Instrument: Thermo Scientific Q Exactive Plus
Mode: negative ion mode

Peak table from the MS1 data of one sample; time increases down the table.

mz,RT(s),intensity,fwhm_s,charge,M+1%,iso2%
516.355,854,9.5e5,2,1,30,6
219.985,854,1.6e5,25,-,-,-
248.961,854,1.6e5,26,-,-,-
84.008,854,1.1e5,9,-,-,-
325.276,854,9.2e4,3,1,18,-
365.994,854,8.3e4,24,-,-,-
151.997,854,2.8e5,20,-,-,-
152.978,854,1.8e5,25,-,-,-
180.974,854,1.8e5,26,-,-,-
173.979,854,1.7e5,24,-,-,-
326.983,854,1.3e5,24,1,10,-
185.950,854,9.8e4,23,-,-,-
355.959,854,7.8e4,24,-,-,-
212.938,854,7.3e4,22,-,-,-
488.303,856,1.8e5,2,1,33,-
471.274,856,1.2e5,2,1,25,-
583.350,856,8.7e4,3,1,31,-
510.285,856,7.7e4,2,-,-,-
464.316,857,2.5e5,4,1,21,-
521.334,857,1.8e5,2,1,29,-
381.263,857,1.6e5,2,1,19,-
560.345,857,1.1e5,2,1,27,-
539.324,857,9.3e4,2,-,-,-
351.266,857,7.6e4,3,-,-,-
483.274,857,1.9e5,8,1,25,-
356.188,857,1.8e5,2,1,22,-
411.288,857,1.3e5,3,1,21,-
394.258,857,7.6e4,2,-,-,-
191.008,858,4.8e5,25,-,-,-
413.340,858,4.6e5,4,1,26,-
452.351,858,3.4e5,4,1,30,-
653.377,858,2.3e5,3,1,32,-
312.255,858,2.0e5,3,1,19,-
287.972,858,1.6e5,24,1,8,-
251.949,858,1.2e5,23,-,-,-
356.282,858,9.7e4,3,-,-,-
444.313,858,8.9e4,6,1,29,-
692.388,858,8.1e4,3,1,39,-
524.301,859,8.8e4,6,1,29,-
606.243,860,1.3e5,3,1,42,17
168.987,860,1.0e5,25,-,-,-
495.297,860,1.0e5,3,-,-,-
572.339,860,8.9e4,3,1,30,-
340.286,860,2.3e5,3,1,22,-
374.271,861,1.3e5,2,1,25,-
497.259,861,3.7e5,6,1,31,4
212.990,861,7.0e4,23,-,-,-
344.281,863,4.2e5,3,1,21,-
451.271,863,1.3e5,3,1,23,-
611.286,863,9.7e4,3,1,36,-
383.292,863,9.6e4,3,-,-,-
334.253,863,7.2e4,2,-,-,-
106.041,863,6.8e5,2,-,-,-
589.304,863,5.2e5,4,1,37,7
674.321,863,7.3e4,4,-,-,-
351.204,865,5.7e5,2,1,19,8
354.302,865,2.0e5,2,1,22,-
305.198,865,9.5e4,2,1,16,-
390.215,865,9.4e4,2,1,23,-
547.350,865,2.8e5,3,1,29,7
586.361,865,1.4e5,3,1,34,-
298.006,866,2.0e5,23,-,-,-
258.995,867,1.3e5,24,-,-,-
427.355,867,7.0e5,3,1,25,4
466.366,867,3.9e5,3,1,30,-
353.232,868,1.6e5,4,1,20,-
407.245,868,1.5e5,2,1,25,-
392.243,868,7.4e4,4,1,20,-
674.321,868,8.8e4,5,1,42,11
696.302,868,7.8e4,4,1,40,11
439.355,869,1.3e5,4,1,30,-
621.522,869,1.8e5,13,1,41,-
478.366,869,1.8e5,2,1,32,-
589.304,869,8.2e5,5,1,34,7
366.302,869,9.8e4,3,1,25,-
326.271,869,9.1e4,2,-,-,-
456.345,869,8.5e4,2,1,27,-
231.932,870,8.8e5,3,-,-,-
352.286,870,7.5e5,2,1,21,-
582.511,870,2.8e5,11,1,44,10
101.934,870,2.8e5,5,1,5,-
99.926,870,2.7e5,7,1,6,-
117.929,870,2.6e5,3,-,-,-
346.102,870,2.5e5,2,-,-,-
378.302,870,1.9e5,2,1,24,-
187.942,870,1.8e5,2,-,-,-
132.868,870,1.7e5,4,-,-,-
377.274,870,1.6e5,118,-,-,-
611.286,870,1.4e5,5,1,32,9
338.271,870,1.4e5,3,1,17,-
98.939,870,1.1e5,5,-,-,-
114.934,870,1.1e5,3,-,-,-
444.345,870,1.1e5,4,1,25,-
134.865,870,1.1e5,4,-,-,-
473.313,870,1.0e5,3,-,-,-
232.932,870,9.6e4,2,1,16,-
437.303,870,9.1e4,4,1,29,-
572.483,870,8.2e4,2,1,35,-
293.176,870,8.1e4,3,-,-,-
348.098,870,8.1e4,2,-,-,-
599.502,870,7.5e4,4,1,40,-
102.932,870,7.3e4,3,-,-,-
395.191,870,7.1e4,3,-,-,-
169.026,871,9.1e5,6,1,7,1
395.221,871,3.2e5,3,1,24,-
270.943,871,2.4e5,10,1,9,-
106.041,871,1.3e5,2,-,-,-
487.114,871,1.2e5,2,1,43,21
526.125,871,1.1e5,2,1,35,-
463.209,871,1.0e5,3,1,26,-
417.326,871,8.9e4,3,-,-,-
373.239,871,8.0e4,2,-,-,-
224.938,871,7.4e4,107,-,-,-
157.026,872,8.2e4,39,-,-,-
124.002,873,8.1e5,17,-,-,-
409.308,873,6.4e5,3,1,24,-
327.291,873,4.6e5,3,1,23,-
360.268,873,3.1e5,5,1,21,34
387.287,873,1.5e5,4,1,19,-
106.041,874,4.0e5,3,-,-,-
258.995,874,1.0e5,17,1,10,-
740.440,874,8.6e4,3,1,49,-
163.113,875,2.3e5,3,1,10,-
417.302,875,1.6e5,3,1,28,-
173.979,875,1.5e5,17,1,6,-
424.250,875,1.4e5,3,1,30,-
297.244,875,1.1e5,4,1,21,-
251.949,875,1.1e5,10,-,-,-
326.983,875,9.3e4,10,1,11,-
365.994,875,7.4e4,9,1,13,-
298.006,876,1.8e5,16,1,10,-
497.219,876,1.3e5,2,1,34,-
473.313,876,1.0e5,3,1,26,-
106.041,877,7.8e5,2,-,-,-
453.371,877,1.7e5,3,1,28,-
492.382,877,1.3e5,3,1,28,-
380.318,877,7.1e4,3,1,28,-
353.201,877,3.3e5,6,1,18,5
395.279,877,1.3e5,3,1,29,-
426.302,878,1.9e5,3,1,31,-
202.909,878,8.4e4,11,-,-,-
106.041,879,3.0e5,2,-,-,-
441.313,879,7.2e4,2,1,28,-
303.234,880,3.1e5,3,1,25,-
588.299,880,1.8e5,10,-,-,-
566.317,880,1.2e5,10,-,-,-
441.370,880,1.1e5,3,1,24,-
480.381,880,9.6e4,3,1,25,-
549.288,881,1.6e5,10,-,-,-
144.924,882,9.4e5,2,-,-,-
392.318,882,2.1e5,3,1,24,-
83.025,882,1.2e5,2,-,-,-
107.037,882,1.1e5,2,-,-,-
491.360,883,2.8e5,3,1,31,6
530.371,883,1.4e5,2,1,36,-
106.041,885,4.7e5,2,-,-,-
639.496,885,2.0e5,12,1,41,-
101.981,886,4.1e5,17,-,-,-
116.921,887,3.2e5,19,1,7,-
398.133,887,7.9e4,3,1,25,35
231.932,888,4.4e5,3,-,-,-
379.159,888,2.1e5,3,1,22,-
145.924,888,1.7e5,21,-,-,-
132.868,888,1.4e5,9,-,-,-
113.926,888,1.3e5,21,-,-,-
187.942,888,9.1e4,3,-,-,-
146.966,889,1.2e5,8,-,-,-
484.376,890,1.0e5,3,1,21,-
391.263,890,7.6e4,3,1,24,38
365.247,892,4.2e5,2,-,-,-
429.195,892,3.3e5,3,1,27,-
279.233,892,2.3e5,3,1,18,-
367.244,892,1.3e5,3,1,22,-
375.276,892,1.3e5,2,-,-,-
609.510,892,7.3e4,2,1,49,-
397.227,893,2.3e5,4,1,23,4
479.360,893,2.1e5,3,1,30,-
586.506,893,1.9e5,4,1,36,8
354.302,893,1.6e5,3,1,26,-
412.290,893,1.0e5,3,1,22,-
134.865,893,8.6e4,9,-,-,-
503.215,893,1.7e5,4,1,38,14
518.371,893,7.5e4,3,-,-,-
606.242,894,6.2e5,4,1,46,20
625.517,894,1.5e5,10,1,37,-
84.008,894,1.2e5,3,-,-,-
375.185,894,2.6e5,5,1,22,9
329.249,894,1.6e5,3,1,25,-
421.191,894,9.8e4,6,1,29,9
367.265,894,8.9e4,3,1,30,-
145.051,896,7.5e4,4,-,-,-
351.255,897,8.1e4,3,1,20,-
196.037,897,2.4e5,8,-,-,-
169.026,898,9.6e5,5,1,7,1
116.929,898,7.4e5,10,-,-,-
80.012,898,2.5e5,2,-,-,-
168.987,898,2.3e5,13,1,3,-
270.943,898,2.2e5,4,1,10,-
667.564,898,2.1e5,7,1,54,9
628.553,898,1.6e5,13,1,45,10
